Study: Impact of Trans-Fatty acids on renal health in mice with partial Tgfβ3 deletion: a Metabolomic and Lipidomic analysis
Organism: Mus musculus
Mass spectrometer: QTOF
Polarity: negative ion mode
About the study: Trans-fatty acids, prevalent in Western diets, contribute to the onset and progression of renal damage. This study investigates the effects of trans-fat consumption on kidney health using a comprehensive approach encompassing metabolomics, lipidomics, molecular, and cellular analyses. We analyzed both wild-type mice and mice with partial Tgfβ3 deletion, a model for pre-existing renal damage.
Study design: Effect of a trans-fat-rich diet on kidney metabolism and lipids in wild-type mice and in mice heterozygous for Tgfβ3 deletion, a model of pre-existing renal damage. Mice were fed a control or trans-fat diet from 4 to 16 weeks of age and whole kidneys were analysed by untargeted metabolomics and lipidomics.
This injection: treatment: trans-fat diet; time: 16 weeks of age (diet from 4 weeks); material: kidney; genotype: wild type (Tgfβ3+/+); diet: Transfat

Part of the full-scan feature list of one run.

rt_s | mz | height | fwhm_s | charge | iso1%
792 | 180.987 | 2.7e3 | 30 | - | -
792 | 860.524 | 1.9e3 | 20 | - | -
793 | 868.531 | 2.7e3 | 50 | - | -
793 | 875.150 | 9.6e2 | 87 | - | -
793 | 836.540 | 9.3e2 | 30 | 1 | 67
794 | 854.495 | 2.5e3 | 22 | - | -
794 | 835.525 | 2.1e3 | 21 | - | -
794 | 873.159 | 1.2e3 | 106 | - | -
794 | 768.498 | 1.2e3 | 26 | - | -
794 | 998.519 | 9.8e2 | 16 | 2 | 112
795 | 841.525 | 3.6e3 | 21 | 1 | 71
795 | 925.504 | 3.6e3 | 19 | 1 | 61
795 | 499.969 | 1.3e3 | 40 | - | -
795 | 993.490 | 1.2e3 | 25 | 1 | 70
796 | 265.972 | 1.8e3 | 244 | - | -
796 | 936.515 | 9.4e2 | 53 | 1 | 70
797 | 874.149 | 1.2e3 | 110 | - | -
798 | 855.497 | 1.3e3 | 25 | - | -
798 | 812.541 | 9.4e2 | 34 | - | -
799 | 895.083 | 1.2e3 | 94 | - | -
799 | 818.567 | 1.2e3 | 20 | - | -
799 | 158.893 | 8.9e2 | 46 | - | -
800 | 892.086 | 2.1e3 | 95 | - | -
800 | 806.540 | 2.0e3 | 16 | 1 | 57
802 | 160.842 | 9.5e2 | 36 | - | -
803 | 942.546 | 2.3e3 | 23 | 1 | 69
803 | 765.521 | 1.6e3 | 20 | - | -
803 | 832.502 | 1.1e3 | 15 | - | -
803 | 1010.531 | 8.8e2 | 25 | - | -
804 | 895.594 | 1.6e3 | 14 | 1 | 47
806 | 689.496 | 1.8e3 | 27 | - | -
806 | 668.451 | 1.5e3 | 12 | - | -
806 | 679.431 | 1.4e3 | 13 | 1 | 40
806 | 829.492 | 1.0e3 | 8 | - | -
807 | 661.369 | 1.9e3 | 14 | 1 | 40
807 | 749.415 | 1.4e3 | 12 | - | -
807 | 626.474 | 1.3e3 | 12 | - | -
808 | 652.476 | 2.8e3 | 14 | 1 | 44
808 | 877.557 | 1.2e3 | 14 | - | -
808 | 669.403 | 1.0e3 | 5 | - | -
809 | 600.504 | 2.7e3 | 14 | - | -
809 | 651.501 | 2.4e3 | 14 | - | -
809 | 393.172 | 9.5e2 | 60 | - | -
810 | 768.514 | 8.9e2 | 16 | - | -
812 | 1112.730 | 1.3e3 | 11 | 1 | 56
812 | 352.852 | 1.1e3 | 10 | - | -
812 | 793.605 | 9.6e2 | 15 | - | -
812 | 68.996 | 9.1e2 | 15 | - | -
813 | 905.112 | 1.6e3 | 119 | - | -
814 | 199.900 | 2.1e3 | 72 | - | -
814 | 846.538 | 1.8e3 | 27 | - | -
815 | 869.534 | 3.0e3 | 18 | - | -
815 | 784.548 | 2.0e3 | 24 | 1 | 47
815 | 682.057 | 1.3e3 | 201 | - | -
816 | 894.083 | 1.9e3 | 84 | - | -
816 | 1035.462 | 9.8e2 | 18 | - | -
816 | 906.110 | 9.3e2 | 118 | - | -
816 | 201.896 | 9.1e2 | 34 | - | -
817 | 953.496 | 1.6e3 | 21 | 1 | 50
817 | 61.989 | 9.5e2 | 54 | - | -
817 | 128.933 | 9.0e2 | 59 | - | -
818 | 248.965 | 1.6e3 | 12 | - | -
818 | 791.589 | 1.5e3 | 14 | 1 | 66
818 | 797.531 | 1.3e3 | 55 | 1 | 55
819 | 990.029 | 3.5e3 | 14 | 2 | 103
819 | 912.518 | 3.1e3 | 21 | 1 | 50
819 | 1013.032 | 1.9e3 | 10 | 2 | 88
819 | 906.502 | 1.1e3 | 25 | - | -
820 | 904.112 | 2.9e3 | 118 | - | -
820 | 962.134 | 9.5e2 | 90 | - | -
820 | 877.504 | 8.9e2 | 20 | - | -
821 | 960.455 | 9.4e2 | 12 | - | -
822 | 898.483 | 3.1e3 | 18 | 1 | 51
822 | 908.435 | 1.9e3 | 15 | - | -
822 | 966.471 | 1.6e3 | 32 | - | -
822 | 888.122 | 1.3e3 | 108 | - | -
822 | 893.464 | 1.1e3 | 12 | - | -
822 | 860.481 | 1.1e3 | 8 | - | -
822 | 976.424 | 1.0e3 | 9 | - | -
822 | 909.544 | 8.8e2 | 32 | - | -
823 | 832.513 | 1.8e3 | 10 | - | -
824 | 1054.520 | 2.0e3 | 12 | 1 | 74
824 | 209.928 | 9.8e2 | 33 | - | -
824 | 838.562 | 9.1e2 | 34 | - | -
825 | 903.114 | 3.5e3 | 118 | - | -
825 | 902.544 | 3.0e3 | 37 | 1 | 53
825 | 1027.508 | 2.4e3 | 15 | 1 | 56
825 | 1048.500 | 1.9e3 | 16 | 1 | 48
825 | 717.523 | 1.7e3 | 29 | - | -
825 | 907.431 | 1.7e3 | 15 | - | -
825 | 1116.486 | 1.0e3 | 37 | - | -
825 | 814.554 | 8.7e2 | 24 | - | -
826 | 840.531 | 2.7e3 | 13 | - | -
826 | 922.484 | 1.4e3 | 43 | 1 | 57
826 | 1064.477 | 1.1e3 | 17 | 1 | 57
826 | 909.440 | 9.7e2 | 15 | - | -
826 | 967.475 | 9.6e2 | 33 | - | -
827 | 907.532 | 2.6e3 | 25 | 1 | 74
827 | 793.528 | 1.8e3 | 47 | - | -
827 | 981.514 | 1.7e3 | 36 | - | -
827 | 996.490 | 1.6e3 | 19 | 1 | 57
827 | 813.490 | 1.0e3 | 31 | - | -
827 | 123.005 | 9.6e2 | 63 | - | -
827 | 1109.471 | 8.7e2 | 37 | 1 | 90
828 | 1000.503 | 1.2e3 | 9 | - | -
828 | 255.233 | 1.2e3 | 105 | - | -
829 | 876.490 | 1.3e3 | 27 | - | -
830 | 980.511 | 2.7e3 | 45 | - | -
831 | 836.481 | 1.6e3 | 16 | 1 | 59
831 | 951.420 | 1.1e3 | 21 | - | -
832 | 736.549 | 2.5e3 | 33 | - | -
832 | 868.465 | 2.3e3 | 19 | - | -
832 | 942.470 | 1.9e3 | 22 | 1 | 60
832 | 861.538 | 1.9e3 | 24 | - | -
832 | 761.560 | 1.2e3 | 20 | - | -
832 | 852.488 | 1.1e3 | 18 | - | -
832 | 920.475 | 9.6e2 | 19 | - | -
833 | 225.007 | 1.5e3 | 25 | - | -
833 | 952.423 | 1.4e3 | 19 | 1 | 49
833 | 838.433 | 1.4e3 | 19 | 1 | 60
833 | 872.484 | 1.3e3 | 17 | - | -
834 | 241.058 | 1.8e3 | 213 | - | -
834 | 936.455 | 1.5e3 | 13 | - | -
835 | 884.436 | 3.8e3 | 18 | 1 | 44
835 | 940.538 | 1.8e3 | 32 | - | -
835 | 938.609 | 1.5e3 | 15 | - | -
836 | 821.534 | 3.2e3 | 37 | - | -
836 | 888.511 | 1.1e3 | 49 | - | -
836 | 949.494 | 1.1e3 | 35 | - | -
837 | 743.539 | 3.0e3 | 54 | - | -
837 | 1000.522 | 2.0e3 | 25 | - | -
837 | 869.462 | 1.6e3 | 20 | - | -
837 | 737.552 | 1.3e3 | 33 | - | -
837 | 150.010 | 1.2e3 | 281 | - | -
837 | 1023.045 | 1.1e3 | 13 | 2 | 117
837 | 973.494 | 1.0e3 | 36 | - | -
838 | 963.537 | 3.0e3 | 28 | - | -
838 | 937.608 | 2.5e3 | 13 | - | -
838 | 965.530 | 1.2e3 | 39 | - | -
838 | 447.064 | 9.8e2 | 147 | - | -
839 | 1000.042 | 1.5e3 | 15 | 1 | 77
839 | 794.527 | 1.5e3 | 38 | - | -
839 | 887.529 | 1.2e3 | 14 | - | -
839 | 1040.478 | 1.1e3 | 31 | 1 | 65
840 | 816.533 | 2.9e3 | 30 | 1 | 50
840 | 979.508 | 2.4e3 | 34 | - | -
840 | 932.515 | 2.0e3 | 35 | - | -
840 | 1004.510 | 1.8e3 | 32 | - | -
840 | 974.495 | 1.3e3 | 88 | - | -
841 | 1008.530 | 9.6e2 | 43 | - | -
842 | 951.518 | 3.0e3 | 24 | - | -
842 | 878.529 | 2.7e3 | 21 | 1 | 57
842 | 74.991 | 9.7e2 | 21 | - | -
842 | 683.441 | 9.1e2 | 8 | - | -
843 | 886.531 | 2.7e3 | 29 | 1 | 42
843 | 1030.520 | 2.1e3 | 28 | - | -
843 | 948.491 | 1.5e3 | 36 | - | -
843 | 165.939 | 1.4e3 | 78 | - | -
843 | 975.503 | 1.1e3 | 34 | - | -
843 | 1013.504 | 9.1e2 | 12 | - | -
844 | 584.525 | 3.6e3 | 12 | 1 | 33
844 | 939.537 | 2.9e3 | 32 | - | -
844 | 956.514 | 2.1e3 | 51 | - | -
844 | 953.513 | 9.5e2 | 20 | - | -
845 | 972.490 | 1.9e3 | 26 | - | -
845 | 1024.505 | 1.5e3 | 30 | 1 | 60
845 | 819.543 | 1.5e3 | 60 | - | -
845 | 1007.527 | 1.2e3 | 38 | - | -
845 | 1001.514 | 9.8e2 | 26 | - | -
846 | 854.527 | 2.3e3 | 25 | 1 | 57
846 | 696.497 | 1.9e3 | 37 | 1 | 46
846 | 1085.472 | 1.1e3 | 29 | - | -
846 | 1013.490 | 9.3e2 | 7 | - | -
847 | 1031.527 | 1.5e3 | 31 | - | -
847 | 1016.479 | 9.7e2 | 34 | - | -
848 | 608.526 | 3.0e3 | 16 | 1 | 48
848 | 1003.511 | 2.6e3 | 29 | - | -
848 | 921.612 | 2.5e3 | 19 | 1 | 64
848 | 952.517 | 1.9e3 | 25 | - | -
848 | 1019.500 | 1.0e3 | 25 | 1 | 87
848 | 126.881 | 9.0e2 | 12 | - | -
849 | 105.014 | 2.0e3 | 84 | - | -
849 | 832.558 | 1.7e3 | 14 | 1 | 55
849 | 281.007 | 1.6e3 | 16 | - | -
849 | 901.576 | 1.5e3 | 18 | - | -
849 | 1013.050 | 1.3e3 | 13 | 2 | 133
849 | 957.518 | 1.2e3 | 34 | - | -
849 | 933.517 | 1.1e3 | 30 | - | -
849 | 707.444 | 1.0e3 | 14 | - | -
849 | 733.545 | 9.9e2 | 13 | - | -
849 | 152.980 | 9.4e2 | 17 | - | -
850 | 774.538 | 3.5e3 | 28 | 1 | 40
850 | 299.937 | 1.0e3 | 21 | - | -
850 | 906.490 | 9.9e2 | 19 | - | -
850 | 1036.554 | 8.9e2 | 8 | - | -
851 | 1006.521 | 2.0e3 | 36 | - | -
851 | 1024.932 | 1.2e3 | 375 | - | -
851 | 293.986 | 1.0e3 | 22 | - | -
851 | 254.936 | 9.6e2 | 24 | - | -
851 | 799.572 | 9.4e2 | 16 | - | -
851 | 910.615 | 9.3e2 | 14 | - | -
851 | 1129.462 | 9.2e2 | 24 | - | -
851 | 226.027 | 8.8e2 | 48 | - | -
851 | 682.056 | 8.7e2 | 15 | - | -
851 | 68.996 | 8.7e2 | 9 | - | -
852 | 900.574 | 2.6e3 | 18 | - | -
852 | 102.933 | 1.3e3 | 33 | - | -
853 | 838.500 | 3.2e3 | 21 | 1 | 48
853 | 787.569 | 1.8e3 | 25 | - | -
853 | 143.898 | 9.7e2 | 93 | - | -
854 | 867.540 | 3.6e3 | 17 | - | -
854 | 858.559 | 3.6e3 | 19 | - | -
854 | 993.485 | 1.1e3 | 34 | - | -
854 | 1074.507 | 9.3e2 | 24 | - | -
854 | 140.899 | 9.2e2 | 19 | - | -
854 | 132.867 | 8.9e2 | 34 | - | -
854 | 933.509 | 8.9e2 | 7 | - | -
855 | 986.465 | 9.3e2 | 13 | - | -
855 | 999.525 | 9.0e2 | 12 | - | -
856 | 786.564 | 3.7e3 | 24 | - | -
856 | 924.496 | 3.6e3 | 29 | 1 | 56
856 | 933.446 | 1.9e3 | 13 | - | -
856 | 798.559 | 1.5e3 | 14 | - | -
856 | 1002.440 | 1.1e3 | 10 | - | -
856 | 919.473 | 1.0e3 | 26 | - | -
856 | 156.895 | 9.0e2 | 21 | - | -
856 | 887.523 | 8.8e2 | 11 | - | -
857 | 944.561 | 3.1e3 | 26 | 1 | 65
857 | 934.451 | 2.1e3 | 12 | 1 | 47
857 | 1012.544 | 1.0e3 | 25 | - | -
858 | 992.482 | 1.8e3 | 20 | - | -
858 | 225.007 | 1.6e3 | 12 | - | -
858 | 936.519 | 9.0e2 | 13 | - | -
858 | 928.553 | 8.7e2 | 19 | - | -
860 | 918.474 | 1.5e3 | 26 | - | -
860 | 888.450 | 1.0e3 | 24 | - | -
860 | 922.503 | 9.3e2 | 38 | - | -
860 | 872.476 | 9.2e2 | 14 | - | -
861 | 977.507 | 9.5e2 | 29 | - | -
862 | 916.539 | 1.2e3 | 80 | - | -
862 | 715.573 | 1.2e3 | 15 | - | -
862 | 281.248 | 9.6e2 | 27 | - | -
863 | 672.497 | 2.4e3 | 22 | 1 | 40
863 | 877.503 | 1.3e3 | 22 | - | -
864 | 976.502 | 1.4e3 | 65 | 1 | 51
864 | 909.519 | 1.3e3 | 27 | - | -
864 | 923.497 | 1.0e3 | 35 | - | -
865 | 870.478 | 1.1e3 | 12 | 1 | 66
866 | 719.542 | 3.6e3 | 28 | 1 | 32
866 | 834.625 | 1.7e3 | 10 | 1 | 49
866 | 863.503 | 1.7e3 | 25 | 1 | 74
866 | 886.453 | 1.5e3 | 25 | 1 | 60
866 | 963.471 | 1.4e3 | 27 | - | -
866 | 1498.084 | 1.1e3 | 21 | 1 | 96
867 | 1030.456 | 1.0e3 | 30 | - | -
868 | 876.498 | 2.6e3 | 29 | - | -
868 | 865.450 | 1.3e3 | 27 | - | -
868 | 951.467 | 1.2e3 | 24 | - | -
869 | 926.496 | 2.0e3 | 43 | 1 | 79
869 | 969.489 | 1.6e3 | 32 | - | -
869 | 872.491 | 1.1e3 | 18 | - | -
869 | 907.452 | 9.3e2 | 14 | - | -
870 | 862.499 | 2.9e3 | 28 | - | -
870 | 955.508 | 2.3e3 | 32 | - | -
870 | 977.435 | 2.1e3 | 28 | - | -
870 | 303.233 | 2.0e3 | 25 | - | -
870 | 848.487 | 9.6e2 | 23 | - | -
871 | 864.448 | 2.4e3 | 23 | - | -
871 | 902.507 | 2.0e3 | 30 | 1 | 44
871 | 892.538 | 9.9e2 | 62 | - | -
872 | 978.439 | 2.5e3 | 29 | - | -
872 | 951.457 | 1.2e3 | 20 | - | -
872 | 822.481 | 1.1e3 | 28 | - | -
872 | 941.475 | 1.0e3 | 26 | - | -
873 | 894.480 | 3.7e3 | 28 | 1 | 87
873 | 898.505 | 2.4e3 | 30 | 1 | 58
873 | 878.506 | 1.7e3 | 26 | - | -
873 | 913.522 | 1.3e3 | 25 | - | -
873 | 946.492 | 1.2e3 | 34 | 1 | 73
873 | 914.453 | 1.2e3 | 31 | - | -
873 | 966.489 | 9.2e2 | 26 | - | -
874 | 962.468 | 2.1e3 | 28 | - | -
874 | 884.475 | 1.0e3 | 13 | - | -
875 | 758.498 | 2.1e3 | 40 | 1 | 54
875 | 979.443 | 1.2e3 | 29 | 1 | 66
875 | 913.458 | 1.1e3 | 25 | - | -
876 | 968.485 | 2.8e3 | 31 | - | -
876 | 849.498 | 1.0e3 | 29 | - | -
876 | 879.508 | 9.7e2 | 26 | - | -
876 | 1023.438 | 9.0e2 | 30 | - | -
877 | 769.543 | 1.8e3 | 31 | - | -
877 | 373.045 | 1.6e3 | 212 | 1 | 36
877 | 880.538 | 1.3e3 | 26 | 1 | 54
877 | 1036.471 | 1.0e3 | 34 | 1 | 97
877 | 1044.491 | 9.8e2 | 37 | - | -
877 | 1046.428 | 9.3e2 | 28 | 1 | 58
878 | 991.036 | 2.7e3 | 14 | 2 | 147
878 | 1000.942 | 1.7e3 | 352 | - | -
880 | 1014.038 | 1.3e3 | 13 | 2 | 109
881 | 964.548 | 2.5e3 | 37 | 1 | 64
882 | 992.040 | 1.9e3 | 15 | 2 | 67
882 | 818.540 | 1.6e3 | 66 | - | -
882 | 958.529 | 1.0e3 | 40 | - | -
882 | 953.524 | 8.8e2 | 16 | - | -
883 | 891.437 | 1.5e3 | 15 | - | -
883 | 1005.523 | 1.3e3 | 35 | - | -
883 | 950.481 | 1.0e3 | 17 | - | -
883 | 728.522 | 9.8e2 | 14 | - | -
883 | 830.094 | 9.5e2 | 47 | - | -
883 | 199.900 | 9.4e2 | 20 | - | -
884 | 882.488 | 2.6e3 | 14 | - | -
884 | 892.444 | 1.7e3 | 18 | 1 | 46
884 | 804.478 | 1.3e3 | 45 | - | -
885 | 1029.521 | 1.6e3 | 30 | - | -
885 | 864.574 | 1.1e3 | 19 | - | -
885 | 998.505 | 1.1e3 | 42 | 1 | 80
885 | 355.028 | 1.0e3 | 20 | - | -
885 | 1032.534 | 9.0e2 | 34 | - | -
886 | 988.549 | 3.2e3 | 30 | 1 | 63
886 | 842.548 | 1.6e3 | 31 | - | -
886 | 983.528 | 1.4e3 | 62 | - | -
887 | 977.132 | 2.1e3 | 61 | - | -
887 | 898.562 | 1.8e3 | 35 | - | -
887 | 1056.534 | 1.2e3 | 27 | 1 | 74
887 | 226.026 | 1.0e3 | 36 | - | -
887 | 782.568 | 9.4e2 | 14 | - | -
888 | 759.561 | 1.7e3 | 18 | - | -
888 | 856.587 | 1.3e3 | 37 | - | -
888 | 902.584 | 1.1e3 | 21 | 1 | 67
888 | 1051.513 | 8.7e2 | 43 | - | -
889 | 816.573 | 2.8e3 | 20 | 1 | 54
889 | 841.579 | 1.8e3 | 19 | - | -
889 | 893.552 | 1.5e3 | 25 | - | -
889 | 859.571 | 1.1e3 | 23 | - | -
891 | 1050.509 | 1.1e3 | 62 | - | -
891 | 1004.044 | 1.0e3 | 13 | 1 | 66
891 | 854.494 | 9.7e2 | 31 | - | -
892 | 858.569 | 1.7e3 | 26 | - | -
892 | 860.499 | 9.7e2 | 17 | - | -
892 | 920.465 | 9.0e2 | 11 | - | -
893 | 868.442 | 2.4e3 | 15 | 1 | 51
893 | 806.984 | 9.7e2 | 89 | - | -
893 | 144.897 | 9.6e2 | 94 | - | -
894 | 858.492 | 3.5e3 | 13 | - | -
894 | 840.580 | 3.1e3 | 28 | - | -
894 | 867.437 | 2.0e3 | 17 | - | -
894 | 853.473 | 1.1e3 | 9 | - | -
894 | 846.439 | 9.8e2 | 39 | - | -
895 | 852.484 | 1.3e3 | 22 | - | -
896 | 967.538 | 1.5e3 | 38 | - | -
897 | 972.553 | 3.8e3 | 31 | - | -
897 | 936.433 | 9.9e2 | 15 | - | -
898 | 976.131 | 2.3e3 | 65 | - | -
898 | 978.130 | 1.8e3 | 59 | - | -
898 | 1009.542 | 1.3e3 | 41 | - | -
899 | 795.543 | 2.3e3 | 36 | - | -
899 | 966.541 | 2.0e3 | 39 | - | -
899 | 950.506 | 1.7e3 | 43 | - | -
899 | 225.007 | 1.5e3 | 22 | - | -
899 | 1040.538 | 1.2e3 | 44 | 1 | 82
899 | 829.096 | 1.1e3 | 34 | - | -
900 | 973.556 | 2.3e3 | 26 | 1 | 43
900 | 1013.529 | 1.7e3 | 26 | - | -
900 | 777.606 | 1.5e3 | 12 | - | -
900 | 978.530 | 1.1e3 | 24 | - | -
900 | 701.530 | 9.6e2 | 22 | - | -
900 | 159.981 | 8.7e2 | 23 | - | -
901 | 1002.517 | 1.2e3 | 42 | - | -
901 | 984.527 | 8.7e2 | 44 | - | -
902 | 856.560 | 2.8e3 | 10 | - | -
902 | 796.535 | 1.8e3 | 45 | - | -
902 | 907.575 | 9.1e2 | 21 | - | -
902 | 999.524 | 8.8e2 | 26 | - | -
903 | 830.497 | 3.4e3 | 33 | 1 | 60
903 | 700.523 | 2.9e3 | 25 | - | -
903 | 981.523 | 2.4e3 | 31 | - | -
903 | 977.530 | 1.4e3 | 18 | - | -
903 | 929.536 | 1.1e3 | 13 | - | -
903 | 890.540 | 1.0e3 | 24 | - | -
903 | 986.530 | 9.5e2 | 28 | - | -
903 | 950.554 | 9.1e2 | 27 | - | -
904 | 982.523 | 2.8e3 | 56 | - | -
904 | 934.528 | 2.0e3 | 38 | 1 | 50
904 | 951.508 | 1.1e3 | 41 | - | -
905 | 955.537 | 2.5e3 | 24 | - | -
905 | 875.570 | 9.2e2 | 34 | - | -
906 | 802.612 | 3.8e3 | 21 | 1 | 30
906 | 816.615 | 1.4e3 | 14 | - | -
906 | 824.576 | 1.1e3 | 14 | 1 | 65
906 | 1018.496 | 1.0e3 | 34 | 1 | 71
906 | 984.499 | 1.0e3 | 10 | - | -
907 | 824.579 | 1.2e3 | 25 | 1 | 56
908 | 1015.511 | 1.6e3 | 21 | 1 | 94
908 | 882.605 | 1.4e3 | 19 | - | -
908 | 948.571 | 1.0e3 | 8 | - | -
908 | 156.895 | 8.7e2 | 8 | - | -
909 | 1021.522 | 3.0e3 | 23 | 1 | 62
909 | 985.468 | 2.1e3 | 24 | - | -
909 | 984.477 | 1.4e3 | 7 | - | -
909 | 942.550 | 1.2e3 | 41 | - | -
